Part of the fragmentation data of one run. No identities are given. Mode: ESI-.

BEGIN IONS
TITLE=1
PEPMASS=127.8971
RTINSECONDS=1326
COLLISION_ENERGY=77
80.026 9
97.211 7
127.897 100
END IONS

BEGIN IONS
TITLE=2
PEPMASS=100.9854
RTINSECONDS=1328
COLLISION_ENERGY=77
56.996 100
57.034 5
60.993 82
80.012 11
92.066 6
END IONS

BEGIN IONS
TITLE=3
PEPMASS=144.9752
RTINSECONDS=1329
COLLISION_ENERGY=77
56.996 11
60.993 6
92.068 5
99.926 15
101.061 100
102.064 5
END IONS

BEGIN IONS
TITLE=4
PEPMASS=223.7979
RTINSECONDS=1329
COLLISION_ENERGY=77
81.034 5
83.050 10
123.902 100
125.900 93
223.798 6
END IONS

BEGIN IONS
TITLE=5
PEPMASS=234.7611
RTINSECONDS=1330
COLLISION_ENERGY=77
61.988 7
78.959 20
132.868 25
134.865 100
136.863 50
190.065 8
220.147 25
END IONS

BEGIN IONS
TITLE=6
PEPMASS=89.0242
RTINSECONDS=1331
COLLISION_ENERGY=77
71.014 4
87.009 2
89.024 100
END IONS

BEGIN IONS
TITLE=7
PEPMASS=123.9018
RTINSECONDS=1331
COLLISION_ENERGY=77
53.130 1
53.857 1
55.592 1
56.210 1
58.599 1
60.732 1
64.644 1
65.578 1
87.945 1
123.902 100
END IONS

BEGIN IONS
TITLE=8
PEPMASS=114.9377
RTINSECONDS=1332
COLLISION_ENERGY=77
52.992 1
71.014 3
71.050 2
96.927 11
114.938 100
END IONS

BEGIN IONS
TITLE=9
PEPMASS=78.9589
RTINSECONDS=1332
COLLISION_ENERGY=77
62.964 5
69.047 1
78.959 100
END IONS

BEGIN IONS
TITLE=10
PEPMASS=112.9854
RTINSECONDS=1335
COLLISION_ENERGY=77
55.166 5
59.172 5
61.319 5
68.996 100
71.769 5
105.740 4
END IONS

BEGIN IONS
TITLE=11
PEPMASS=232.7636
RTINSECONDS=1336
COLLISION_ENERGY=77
51.962 5
69.945 7
76.089 7
78.959 34
84.955 6
92.066 11
92.072 6
125.926 6
132.868 62
134.865 100
END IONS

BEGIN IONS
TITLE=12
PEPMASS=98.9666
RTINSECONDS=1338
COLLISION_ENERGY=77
60.993 37
78.959 42
80.923 15
80.963 100
85.095 13
93.132 13
END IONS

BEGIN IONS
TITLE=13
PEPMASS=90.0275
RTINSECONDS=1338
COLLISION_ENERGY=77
59.014 74
59.967 58
71.014 37
74.991 100
75.962 49
87.009 31
90.028 92
END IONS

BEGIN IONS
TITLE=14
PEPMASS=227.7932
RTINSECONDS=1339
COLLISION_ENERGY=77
73.073 9
92.066 23
92.071 11
125.899 100
127.897 91
164.917 11
202.911 11
210.852 10
END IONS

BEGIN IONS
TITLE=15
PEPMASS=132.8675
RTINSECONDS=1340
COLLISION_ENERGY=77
71.014 1
73.061 1
78.959 1
115.003 1
132.868 100
END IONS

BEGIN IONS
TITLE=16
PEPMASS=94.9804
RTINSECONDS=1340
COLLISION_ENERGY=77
75.962 6
76.970 100
77.969 6
94.980 45
END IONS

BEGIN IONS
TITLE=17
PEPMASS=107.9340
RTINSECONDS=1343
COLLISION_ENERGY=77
53.492 7
65.939 8
66.718 6
68.608 7
93.029 7
105.531 7
107.934 100
END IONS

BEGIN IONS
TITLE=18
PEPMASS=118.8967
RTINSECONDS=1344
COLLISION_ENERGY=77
60.071 4
78.959 100
100.923 12
118.897 50
END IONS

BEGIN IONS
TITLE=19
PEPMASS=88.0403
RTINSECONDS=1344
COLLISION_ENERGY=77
71.014 100
78.759 29
END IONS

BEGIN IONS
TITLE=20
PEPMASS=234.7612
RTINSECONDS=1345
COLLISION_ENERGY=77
78.959 28
92.069 20
125.899 15
132.867 22
134.865 100
136.863 53
216.916 11
220.147 25
END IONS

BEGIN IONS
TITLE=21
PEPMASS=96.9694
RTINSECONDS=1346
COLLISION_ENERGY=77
78.959 100
96.969 6
END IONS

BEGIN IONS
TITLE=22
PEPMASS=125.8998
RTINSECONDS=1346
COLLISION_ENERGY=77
50.453 2
69.149 1
77.738 2
79.771 2
100.217 2
125.900 100
END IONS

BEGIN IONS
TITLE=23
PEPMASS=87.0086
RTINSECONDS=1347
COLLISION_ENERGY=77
53.574 32
57.235 47
58.222 37
59.947 35
60.284 32
87.009 100
END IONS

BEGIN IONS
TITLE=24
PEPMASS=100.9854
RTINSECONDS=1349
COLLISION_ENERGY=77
56.996 100
60.993 79
80.012 8
END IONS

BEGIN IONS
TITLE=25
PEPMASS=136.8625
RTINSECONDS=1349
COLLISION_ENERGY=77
78.959 51
96.970 3
136.863 100
END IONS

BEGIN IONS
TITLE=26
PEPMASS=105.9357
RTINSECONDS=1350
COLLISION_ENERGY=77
55.203 3
92.065 4
102.923 3
105.936 100
END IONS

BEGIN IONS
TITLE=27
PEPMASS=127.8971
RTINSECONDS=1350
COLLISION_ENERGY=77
78.604 9
87.568 8
92.068 9
121.362 7
127.897 100
END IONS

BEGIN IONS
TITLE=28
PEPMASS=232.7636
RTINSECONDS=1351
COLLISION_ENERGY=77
78.959 37
92.066 12
132.868 67
134.865 100
202.930 7
END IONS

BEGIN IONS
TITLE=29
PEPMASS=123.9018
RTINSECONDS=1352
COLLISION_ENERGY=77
59.985 2
81.104 1
87.925 2
92.066 1
123.902 100
END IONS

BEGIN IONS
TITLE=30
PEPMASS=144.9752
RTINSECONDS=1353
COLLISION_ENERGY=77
56.996 13
60.993 7
99.926 13
101.061 100
102.064 5
END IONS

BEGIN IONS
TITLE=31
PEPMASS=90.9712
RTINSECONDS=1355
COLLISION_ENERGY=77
59.014 60
59.967 38
74.100 9
74.991 64
75.962 46
90.971 100
END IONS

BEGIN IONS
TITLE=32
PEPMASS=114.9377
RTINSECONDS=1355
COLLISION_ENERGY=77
71.014 2
96.927 14
114.938 100
END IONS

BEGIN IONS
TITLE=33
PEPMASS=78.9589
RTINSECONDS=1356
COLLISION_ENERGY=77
60.993 2
62.964 4
63.547 1
67.774 1
78.959 100
END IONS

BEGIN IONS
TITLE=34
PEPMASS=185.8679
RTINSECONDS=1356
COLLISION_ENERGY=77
59.985 5
78.099 5
78.959 13
105.936 100
END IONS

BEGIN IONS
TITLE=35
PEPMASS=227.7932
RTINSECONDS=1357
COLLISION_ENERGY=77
78.959 9
92.067 27
125.900 73
127.897 100
128.901 9
136.863 8
227.793 8
END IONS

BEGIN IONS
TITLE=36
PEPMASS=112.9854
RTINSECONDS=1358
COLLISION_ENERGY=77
68.996 100
92.069 5
END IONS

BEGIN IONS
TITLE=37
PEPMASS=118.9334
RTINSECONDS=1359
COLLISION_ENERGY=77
58.015 3
78.959 65
92.066 5
100.923 7
118.933 100
END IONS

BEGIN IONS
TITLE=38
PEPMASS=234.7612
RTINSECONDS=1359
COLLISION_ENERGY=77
78.959 15
81.961 6
92.068 8
98.925 6
132.867 13
134.865 100
136.863 48
138.868 6
143.890 6
220.146 10
END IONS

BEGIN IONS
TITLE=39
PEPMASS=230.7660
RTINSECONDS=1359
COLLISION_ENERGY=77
53.394 4
54.104 5
54.142 5
61.373 5
67.351 5
87.524 6
95.599 6
96.321 5
123.381 6
132.868 100
END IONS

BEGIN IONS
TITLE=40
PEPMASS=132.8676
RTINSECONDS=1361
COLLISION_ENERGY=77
71.014 1
74.899 1
92.068 1
115.003 1
132.868 100
END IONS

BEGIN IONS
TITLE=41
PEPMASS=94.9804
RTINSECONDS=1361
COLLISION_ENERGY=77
58.972 5
75.962 6
76.970 100
77.969 5
94.980 48
END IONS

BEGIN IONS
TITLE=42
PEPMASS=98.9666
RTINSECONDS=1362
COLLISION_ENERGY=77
54.049 19
60.993 70
68.058 17
76.073 21
78.959 48
79.963 19
80.923 35
80.963 100
END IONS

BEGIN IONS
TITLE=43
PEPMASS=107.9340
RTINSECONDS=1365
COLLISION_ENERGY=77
53.142 6
54.502 6
107.934 100
END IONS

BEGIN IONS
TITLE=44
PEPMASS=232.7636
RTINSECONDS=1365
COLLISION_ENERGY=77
78.959 32
80.104 4
92.066 8
132.868 76
134.865 100
END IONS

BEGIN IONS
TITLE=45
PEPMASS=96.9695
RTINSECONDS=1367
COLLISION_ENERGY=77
78.959 100
96.969 6
END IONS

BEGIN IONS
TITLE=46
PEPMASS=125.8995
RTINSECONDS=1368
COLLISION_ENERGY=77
57.052 2
64.886 2
92.068 4
125.900 100
END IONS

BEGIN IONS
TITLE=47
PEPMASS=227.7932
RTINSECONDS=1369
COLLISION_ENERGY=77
92.064 11
92.069 18
125.899 77
127.897 100
206.888 10
210.192 11
223.968 10
END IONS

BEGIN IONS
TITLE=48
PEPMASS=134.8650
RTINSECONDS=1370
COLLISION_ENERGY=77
67.097 1
90.933 1
94.993 1
134.865 100
END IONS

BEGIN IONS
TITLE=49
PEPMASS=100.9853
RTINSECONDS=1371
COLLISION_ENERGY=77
55.632 6
56.996 100
60.993 85
68.284 5
END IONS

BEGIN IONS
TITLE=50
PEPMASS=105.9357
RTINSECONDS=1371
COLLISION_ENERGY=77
54.989 3
60.030 3
60.994 3
82.943 3
92.065 3
103.920 5
105.936 100
END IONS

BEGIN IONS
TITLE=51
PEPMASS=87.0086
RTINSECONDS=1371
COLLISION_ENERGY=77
53.725 57
65.886 58
69.375 70
79.205 60
84.751 68
87.008 100
END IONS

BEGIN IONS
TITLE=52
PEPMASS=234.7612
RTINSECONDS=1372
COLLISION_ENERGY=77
78.959 15
92.069 8
132.867 18
134.865 100
136.863 42
220.146 10
END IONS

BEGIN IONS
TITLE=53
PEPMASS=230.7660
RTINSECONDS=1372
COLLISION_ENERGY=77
60.629 4
127.897 8
132.868 100
139.892 4
END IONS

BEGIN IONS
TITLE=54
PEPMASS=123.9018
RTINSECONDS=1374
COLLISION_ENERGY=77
51.076 1
77.044 1
79.886 1
87.926 1
117.075 2
123.902 100
END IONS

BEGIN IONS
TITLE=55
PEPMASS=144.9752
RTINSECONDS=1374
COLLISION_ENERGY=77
56.995 9
99.926 11
101.061 100
END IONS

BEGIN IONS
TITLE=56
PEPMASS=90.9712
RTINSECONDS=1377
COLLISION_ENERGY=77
58.005 10
59.014 55
59.967 43
64.970 9
74.991 54
75.962 41
78.078 9
90.971 100
END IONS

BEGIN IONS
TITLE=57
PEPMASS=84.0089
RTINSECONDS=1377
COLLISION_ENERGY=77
52.907 60
60.522 50
62.408 62
64.180 62
64.201 54
66.959 100
71.639 58
END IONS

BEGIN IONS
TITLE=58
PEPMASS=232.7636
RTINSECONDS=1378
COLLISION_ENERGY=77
71.927 4
92.066 10
132.868 68
134.865 100
END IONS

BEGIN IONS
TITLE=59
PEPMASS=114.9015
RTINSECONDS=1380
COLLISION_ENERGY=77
71.014 3
96.927 14
114.902 100
END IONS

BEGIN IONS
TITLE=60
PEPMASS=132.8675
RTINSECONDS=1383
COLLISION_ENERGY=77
71.014 1
112.018 1
115.004 1
132.868 100
END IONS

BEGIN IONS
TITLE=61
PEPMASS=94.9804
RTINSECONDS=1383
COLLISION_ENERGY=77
58.972 6
75.962 7
76.970 100
77.969 6
94.980 47
END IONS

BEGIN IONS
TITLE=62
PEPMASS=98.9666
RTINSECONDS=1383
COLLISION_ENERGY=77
60.993 64
78.959 64
79.963 27
80.963 100
92.068 22
END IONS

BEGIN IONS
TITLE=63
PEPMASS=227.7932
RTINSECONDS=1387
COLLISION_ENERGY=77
66.028 7
92.066 28
123.983 13
125.900 94
127.897 100
208.974 8
212.036 11
END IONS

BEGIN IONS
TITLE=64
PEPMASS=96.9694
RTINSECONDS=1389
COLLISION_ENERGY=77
78.959 100
96.969 7
END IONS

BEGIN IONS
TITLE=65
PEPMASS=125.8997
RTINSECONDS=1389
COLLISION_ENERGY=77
52.694 2
58.325 2
60.249 2
63.020 2
68.420 2
71.800 2
86.457 2
90.081 2
125.900 100
END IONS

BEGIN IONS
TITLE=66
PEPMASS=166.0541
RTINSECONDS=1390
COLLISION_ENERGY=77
79.957 100
166.054 21
END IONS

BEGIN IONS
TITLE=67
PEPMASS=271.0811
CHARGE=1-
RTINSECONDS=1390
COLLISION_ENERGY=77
78.959 100
96.969 27
END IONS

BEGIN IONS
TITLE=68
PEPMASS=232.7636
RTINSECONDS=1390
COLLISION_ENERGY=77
78.959 8
80.938 8
92.065 10
92.070 13
102.123 9
132.868 66
134.865 100
END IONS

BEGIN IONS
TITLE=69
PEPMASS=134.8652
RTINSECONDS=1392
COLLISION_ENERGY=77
90.933 1
90.971 1
92.068 1
94.993 1
134.865 100
END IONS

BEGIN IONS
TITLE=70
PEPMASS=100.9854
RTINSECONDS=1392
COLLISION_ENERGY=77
56.996 100
60.993 82
80.012 8
92.068 8
END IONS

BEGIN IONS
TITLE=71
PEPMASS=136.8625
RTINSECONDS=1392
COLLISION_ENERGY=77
55.931 1
78.959 19
92.067 2
97.121 2
136.863 100
END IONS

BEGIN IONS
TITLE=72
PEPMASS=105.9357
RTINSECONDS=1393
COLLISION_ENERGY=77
52.712 3
105.936 100
END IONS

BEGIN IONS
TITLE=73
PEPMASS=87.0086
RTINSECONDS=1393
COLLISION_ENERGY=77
52.721 85
53.812 78
62.728 99
67.635 100
END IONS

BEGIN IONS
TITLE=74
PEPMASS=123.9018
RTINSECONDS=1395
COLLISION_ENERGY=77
68.445 1
76.382 2
80.550 2
92.447 2
123.902 100
END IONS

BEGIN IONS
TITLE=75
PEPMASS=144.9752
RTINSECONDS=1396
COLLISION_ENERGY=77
56.995 8
60.993 6
99.925 11
101.061 100
102.064 5
END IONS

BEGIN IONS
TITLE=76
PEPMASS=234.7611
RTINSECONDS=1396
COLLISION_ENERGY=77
65.080 6
78.959 6
132.868 16
134.865 100
136.863 45
186.001 6
220.146 11
END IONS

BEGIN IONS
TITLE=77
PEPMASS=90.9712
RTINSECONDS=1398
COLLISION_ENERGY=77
58.006 11
59.014 49
59.967 31
60.906 8
74.991 43
75.962 42
90.971 100
END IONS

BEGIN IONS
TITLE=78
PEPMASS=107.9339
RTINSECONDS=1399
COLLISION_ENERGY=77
67.701 8
70.085 7
85.342 8
105.066 9
107.934 100
END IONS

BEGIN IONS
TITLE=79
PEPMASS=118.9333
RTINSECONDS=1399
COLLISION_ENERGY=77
70.006 4
78.959 30
100.923 8
118.933 100
END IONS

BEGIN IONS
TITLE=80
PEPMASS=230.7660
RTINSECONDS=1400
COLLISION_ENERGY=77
55.912 6
92.069 15
96.022 8
100.099 7
127.896 10
132.867 100
143.938 7
228.247 7
END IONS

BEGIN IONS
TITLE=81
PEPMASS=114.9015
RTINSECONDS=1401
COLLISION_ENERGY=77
71.014 3
85.096 1
96.927 12
114.902 100
END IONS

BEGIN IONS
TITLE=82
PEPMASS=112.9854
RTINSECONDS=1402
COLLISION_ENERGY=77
68.996 100
71.956 5
END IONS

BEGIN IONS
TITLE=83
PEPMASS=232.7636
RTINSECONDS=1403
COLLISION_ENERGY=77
78.959 8
92.067 7
132.868 72
134.865 100
232.762 4
END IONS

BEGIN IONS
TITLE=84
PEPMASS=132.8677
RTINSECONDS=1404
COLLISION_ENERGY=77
115.004 1
132.868 100
END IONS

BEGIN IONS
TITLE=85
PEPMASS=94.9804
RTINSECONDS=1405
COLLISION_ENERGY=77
58.972 7
75.962 6
76.970 100
77.969 6
94.980 46
END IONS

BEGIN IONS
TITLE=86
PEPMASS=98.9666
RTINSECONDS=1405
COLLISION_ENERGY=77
60.993 64
78.959 36
79.963 26
80.963 100
END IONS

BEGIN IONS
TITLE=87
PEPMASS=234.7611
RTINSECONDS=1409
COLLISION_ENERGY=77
78.959 5
132.868 14
134.865 100
136.862 48
220.146 7
END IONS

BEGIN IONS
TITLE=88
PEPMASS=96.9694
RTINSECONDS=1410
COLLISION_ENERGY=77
78.959 100
96.969 7
END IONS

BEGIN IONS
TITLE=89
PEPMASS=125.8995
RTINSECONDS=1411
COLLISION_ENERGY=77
52.133 2
64.853 2
68.288 2
71.598 2
77.336 2
93.210 2
104.895 3
109.544 2
125.900 100
END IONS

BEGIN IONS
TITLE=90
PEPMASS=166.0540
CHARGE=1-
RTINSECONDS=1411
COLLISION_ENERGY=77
79.957 100
166.054 21
END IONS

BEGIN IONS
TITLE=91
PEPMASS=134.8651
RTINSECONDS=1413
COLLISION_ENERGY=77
61.067 1
78.959 1
90.972 1
94.993 2
124.164 1
134.865 100
END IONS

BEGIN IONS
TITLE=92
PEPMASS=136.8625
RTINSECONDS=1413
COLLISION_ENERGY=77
59.362 2
68.922 2
78.959 37
120.645 2
136.863 100
END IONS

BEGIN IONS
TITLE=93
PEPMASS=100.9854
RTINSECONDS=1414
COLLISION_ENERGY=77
56.996 100
59.922 5
60.993 76
69.922 6
80.011 8
END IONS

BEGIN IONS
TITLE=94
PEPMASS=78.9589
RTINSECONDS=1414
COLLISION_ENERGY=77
51.513 1
60.426 1
62.168 1
62.964 3
78.959 100
END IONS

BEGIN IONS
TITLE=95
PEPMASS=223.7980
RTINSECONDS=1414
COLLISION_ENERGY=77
83.050 13
123.902 100
125.900 99
223.798 9
END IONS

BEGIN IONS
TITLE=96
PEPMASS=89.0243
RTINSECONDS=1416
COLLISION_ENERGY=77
71.014 3
87.009 2
89.024 100
END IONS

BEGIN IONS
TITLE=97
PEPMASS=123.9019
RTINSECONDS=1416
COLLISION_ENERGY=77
57.078 1
70.943 1
87.925 3
123.902 100
END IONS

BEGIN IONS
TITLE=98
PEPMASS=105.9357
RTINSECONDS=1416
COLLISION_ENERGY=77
65.876 4
66.232 3
67.365 4
81.228 4
92.068 4
105.936 100
END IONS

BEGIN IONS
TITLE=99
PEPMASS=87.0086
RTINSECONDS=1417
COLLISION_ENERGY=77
61.065 87
61.430 77
61.559 84
74.932 100
81.796 88
END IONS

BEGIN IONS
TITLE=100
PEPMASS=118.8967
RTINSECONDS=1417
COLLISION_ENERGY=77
78.959 100
100.923 33
100.941 8
118.897 81
END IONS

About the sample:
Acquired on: Thermo Q Exactive Orbitrap
Preparation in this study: Cells quenched with liquid nitrogen, extracted with ice-cold methanol by freeze/thaw cycles, dried and resuspended. ZIC-pHILIC HILIC on Dionex 3000 with Q Exactive Orbitrap, positive/negative polarity switching, full scan.
Method: MS/MS negative mode
Run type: pooled QC
Sample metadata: material: Cultured cells; chromatography: HILIC; SeQuant ZIC-pHILIC (150 x 4.2 mm, 5 um)
Study: Chemoresistant Cancer Cell Lines are Characterized by Migratory, Amino Acid Metabolism, Protein Catabolism and IFN1 Signalling Perturbations
